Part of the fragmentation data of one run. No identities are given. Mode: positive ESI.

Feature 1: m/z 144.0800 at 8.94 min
strong (>30%): 112.136 127.033
medium (5-30%): 84.058 98.063 99.134 101.084 116.148 117.142 126.113
weak (<5%): 102.142 109.084 111.131 113.120 115.126

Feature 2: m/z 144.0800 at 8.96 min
strong (>30%): 127.133
medium (5-30%): 99.067 101.096 112.071 117.060 126.071
weak (<5%): 85.108 96.119 100.105 109.113 115.049 128.869

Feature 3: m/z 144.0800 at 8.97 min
strong (>30%): 112.145 127.034
medium (5-30%): 85.032 99.119 101.033 116.072 126.084
weak (<5%): 88.093 102.074 111.114 113.065

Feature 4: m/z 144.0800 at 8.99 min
strong (>30%): 99.070 112.099 127.087
medium (5-30%): 101.044
weak (<5%): 85.038 100.097 113.065 129.164

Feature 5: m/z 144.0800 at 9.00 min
strong (>30%): 112.059 127.039
medium (5-30%): 84.067 85.092 98.068 99.120 101.002 111.057 116.158 117.081 126.012
weak (<5%): 100.021 115.022

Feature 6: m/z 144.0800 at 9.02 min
strong (>30%): 99.117 127.076
medium (5-30%): 84.113 98.056 101.085 112.048 116.146 126.111
weak (<5%): 85.085 88.062 102.117 109.124 111.114 115.065 117.153

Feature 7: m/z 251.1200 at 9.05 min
strong (>30%): 223.015
medium (5-30%): 190.993 204.954 207.031 209.033 218.968 233.112
weak (<5%): 193.216 237.093

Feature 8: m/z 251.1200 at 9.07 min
strong (>30%): 222.984
medium (5-30%): 190.995 204.961 218.970 233.083
weak (<5%): 206.975 208.064 209.115 237.105

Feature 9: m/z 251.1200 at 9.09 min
strong (>30%): 222.988
medium (5-30%): 204.927 218.965 233.096
weak (<5%): 191.043 206.993 208.967 215.200 236.877

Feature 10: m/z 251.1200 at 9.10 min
strong (>30%): 222.971
medium (5-30%): 205.046 207.095 218.980 233.162
weak (<5%): 191.043 206.251 208.976 236.923

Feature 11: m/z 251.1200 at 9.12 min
strong (>30%): 223.032
medium (5-30%): 205.041 207.042 218.993 233.097
weak (<5%): 190.984 208.978 236.139 237.096

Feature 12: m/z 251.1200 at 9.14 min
strong (>30%): 223.010
medium (5-30%): 191.065 204.960 207.013 209.093 219.022 233.160
weak (<5%): 237.151

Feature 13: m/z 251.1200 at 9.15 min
strong (>30%): 222.986
medium (5-30%): 191.037 204.988 207.088 218.995 233.160
weak (<5%): 209.110 237.028

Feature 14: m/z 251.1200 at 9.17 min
strong (>30%): 222.981
medium (5-30%): 204.966 218.947 233.105
weak (<5%): 191.054 207.036 208.994 215.258 237.033

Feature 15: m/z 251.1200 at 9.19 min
strong (>30%): 223.005
medium (5-30%): 190.964 204.960 218.960 233.075
weak (<5%): 207.003 209.044 237.011

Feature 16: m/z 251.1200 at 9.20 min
strong (>30%): 223.030
medium (5-30%): 191.035 204.992 218.998 233.139
weak (<5%): 207.027 209.074 237.043

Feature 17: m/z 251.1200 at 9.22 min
strong (>30%): 222.996
medium (5-30%): 204.994 218.976 233.121
weak (<5%): 191.021 207.002 209.012

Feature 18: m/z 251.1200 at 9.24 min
strong (>30%): 223.018
medium (5-30%): 205.010 207.036 219.015 233.083
weak (<5%): 191.103 209.004 237.035

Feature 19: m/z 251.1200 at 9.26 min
strong (>30%): 222.999
medium (5-30%): 204.963 207.019 218.990 233.109
weak (<5%): 147.081 191.023 206.109 209.113

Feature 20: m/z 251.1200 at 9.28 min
strong (>30%): 223.040
medium (5-30%): 205.017 207.054 219.020 233.135
weak (<5%): 147.110 190.986 209.087 237.021

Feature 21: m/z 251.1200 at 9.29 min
strong (>30%): 223.015
medium (5-30%): 204.986 207.019 218.977 233.121
weak (<5%): 147.099 190.991 209.041

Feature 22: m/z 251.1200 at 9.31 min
strong (>30%): 223.008
medium (5-30%): 204.983 218.976 233.086
weak (<5%): 147.115 191.079 207.052 209.096 237.063

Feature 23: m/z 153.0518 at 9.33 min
strong (>30%): 121.101 125.110 135.122
medium (5-30%): 93.124 107.138 111.135 136.076 139.083
weak (<5%): 123.001

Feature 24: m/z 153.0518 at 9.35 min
strong (>30%): 121.055 125.068 135.044
medium (5-30%): 93.131 97.071 107.082 111.113 139.068
weak (<5%): 83.053 122.013 123.023

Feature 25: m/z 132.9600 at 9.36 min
strong (>30%): 88.931 101.008
medium (5-30%): 86.097 87.033 89.989 105.146
weak (<5%): 88.032

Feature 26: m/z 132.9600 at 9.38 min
strong (>30%): 89.012 101.067
medium (5-30%): 105.098
weak (<5%): 88.081 90.033 100.030 115.098

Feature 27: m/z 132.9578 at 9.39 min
strong (>30%): 89.017 101.047
medium (5-30%): 87.094 105.075
weak (<5%): 88.047 90.012 115.114

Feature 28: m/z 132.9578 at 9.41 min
strong (>30%): 88.980 101.015
medium (5-30%): 87.088 88.074 90.031 105.096 115.115
weak (<5%): 119.063

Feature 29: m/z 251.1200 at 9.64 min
strong (>30%): 223.019
medium (5-30%): 205.019 207.037 219.052 233.150
weak (<5%): 191.120 209.039 236.915

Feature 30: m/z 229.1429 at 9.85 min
strong (>30%): 129.102 147.110 211.147
medium (5-30%): 111.090 193.136 197.046
weak (<5%): 183.111 185.100 201.082 212.157

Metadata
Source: Homo sapiens
Acquired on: LTQ Orbitrap Velos (Thermo Scientific)
Material: maternal plasma
Data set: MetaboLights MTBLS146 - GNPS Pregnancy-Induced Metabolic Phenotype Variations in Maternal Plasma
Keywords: Homo sapiens
Accession: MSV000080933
